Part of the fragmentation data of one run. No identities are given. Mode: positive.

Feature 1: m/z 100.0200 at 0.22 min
56.9652: 136
58.9982: 3470
59.9991: 224
70.9981: 540
71.0295: 133
77.0086: 1324
82.0139: 10000
83.0143: 520
89.0085: 206
91.0240: 121
95.0190: 154

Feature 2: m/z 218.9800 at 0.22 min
62.9821: 1534
72.0811: 183
80.9480: 345
82.9450: 7620
84.0809: 330
86.9930: 1082
90.9767: 2240
130.0862: 157
159.0506: 10000
177.0611: 5306
201.0717: 156
202.0562: 556

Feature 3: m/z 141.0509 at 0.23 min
64.0161: 105
74.0967: 10000
75.0999: 870
81.0448: 179
82.0139: 495
96.0783: 256
100.0243: 1499
101.0251: 118
114.0889: 959
118.0348: 345
122.0712: 386
123.0402: 364

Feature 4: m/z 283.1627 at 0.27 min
74.0966: 196
140.0681: 5571
141.0716: 104
150.0774: 167
166.0839: 10000
167.0873: 272
283.1625: 1202

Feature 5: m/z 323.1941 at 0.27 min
166.0840: 7803
167.0874: 250
180.0995: 10000
181.1031: 302
323.1940: 1829

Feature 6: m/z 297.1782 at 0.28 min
74.0967: 173
80.9480: 684
82.9450: 116
83.0217: 557
84.0809: 114
96.9216: 101
136.0624: 112
140.0682: 4302
150.0140: 123
154.0840: 1015
160.0369: 202
164.9310: 103
166.0839: 2961
167.0873: 138
169.9859: 356
170.9433: 341
177.0328: 130
180.0995: 10000
180.8929: 131
181.1030: 421
192.1017: 253
203.0156: 100
210.9372: 157
210.9563: 132
211.0177: 102
228.9469: 462
297.1782: 1420

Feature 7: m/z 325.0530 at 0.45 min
70.0654: 152
84.0809: 347
86.0965: 119
110.0714: 169
130.0862: 151
149.0210: 10000
150.0244: 242
150.0551: 338
181.0106: 130
190.0485: 135
194.1037: 2080
199.0212: 519
325.0529: 1248

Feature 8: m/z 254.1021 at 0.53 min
55.0546: 197
57.0339: 274
57.0705: 265
67.0546: 805
70.0655: 255
71.0496: 271
82.0654: 486
83.0491: 207
84.0810: 1561
85.0650: 1018
100.0759: 356
111.0439: 214
120.0809: 753
124.0756: 208
126.0550: 3879
126.0914: 517
132.9693: 246
149.1073: 234
150.0914: 1085
164.0708: 1263
164.1073: 424
165.1000: 780
166.0844: 282
166.0982: 225
167.1180: 1655
168.1022: 250
192.1018: 4231
193.1066: 218
195.1122: 435
197.0779: 380
208.0946: 352
209.1284: 983
210.1126: 2343
213.1230: 487
236.0898: 377
254.1008: 10000

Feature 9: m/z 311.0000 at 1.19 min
56.9653: 1013
70.0654: 241
83.9756: 364
84.0810: 829
113.9637: 175
120.0810: 430
130.0859: 235
134.0601: 735
140.0702: 251
160.0067: 844
162.0221: 208
178.0176: 3445
178.0721: 474
180.0331: 3213
188.0018: 809
196.0280: 1788
198.0436: 1405
201.0336: 427
206.0124: 4163
208.0280: 250
212.0528: 188
221.0599: 251
222.0072: 194
224.0231: 9521
225.0267: 536
229.0282: 794
238.0382: 560
242.0332: 1414
247.0388: 1754
269.9742: 1058
287.9847: 10000
288.9870: 244
292.9891: 735
302.0015: 848
305.9952: 2527
311.0005: 3223

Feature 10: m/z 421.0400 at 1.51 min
91.0542: 448
105.0335: 10000
106.0366: 331
118.0651: 3811
130.0651: 429
134.0601: 2078
136.0756: 322
162.0551: 687
201.9980: 628
213.1231: 120
215.9964: 928
216.0152: 429
217.9923: 141
227.0158: 629
232.0081: 134
234.0246: 1119
241.0146: 123
243.0544: 362
246.0239: 533
259.0501: 126
260.0058: 1229
261.0642: 108
274.0213: 117
306.0236: 311
318.0604: 124
319.0555: 3196
320.0251: 111
320.0595: 159
331.0413: 1137
333.0569: 3379
345.0355: 393
359.0390: 724
363.0467: 912
364.0312: 359
377.0500: 552
386.0641: 121

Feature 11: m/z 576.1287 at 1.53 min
56.9652: 377
174.0214: 368
192.0330: 7437
193.0363: 190
210.0437: 10000
211.0475: 301
218.0122: 1019
224.0595: 334
228.0544: 1144
233.0596: 1709
236.0229: 9146
237.0263: 376
250.0390: 415
254.0334: 8784
255.0369: 371
259.0388: 2329
268.0488: 371
272.0444: 229
277.0491: 1075
300.0643: 165
309.0894: 265
327.1014: 3787
328.1039: 185
340.0490: 151
345.1114: 342
350.1174: 165
353.0815: 999
358.0602: 199
368.1287: 176
371.0927: 253
397.0706: 9092
398.0736: 819
415.0813: 2234
416.0854: 206
438.0972: 1965
439.0979: 208

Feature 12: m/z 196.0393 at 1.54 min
56.9658: 948
58.0659: 111
71.9521: 496
72.9374: 458
72.9600: 2047
90.9483: 148
93.0700: 130
109.9586: 614
113.9637: 2720
113.9862: 1522
126.0548: 318
127.9794: 137
131.9744: 878
131.9967: 2106
135.0807: 129
136.0480: 243
138.0660: 671
145.0282: 232
150.0074: 10000
150.0545: 387
154.0502: 348
154.9904: 759
155.0126: 442
164.0230: 487
168.0179: 2559
173.0234: 3284
177.0548: 417
182.0339: 162
191.0337: 692
196.0385: 518

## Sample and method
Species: Mus musculus
Acquired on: Q Exactive
Material: serum
Extract: methanol-water (4:1)
Strain: C57BL/6N
Treatment: sleep deprivation
Method: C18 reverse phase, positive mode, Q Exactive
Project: ONR Primary - plasma
MassIVE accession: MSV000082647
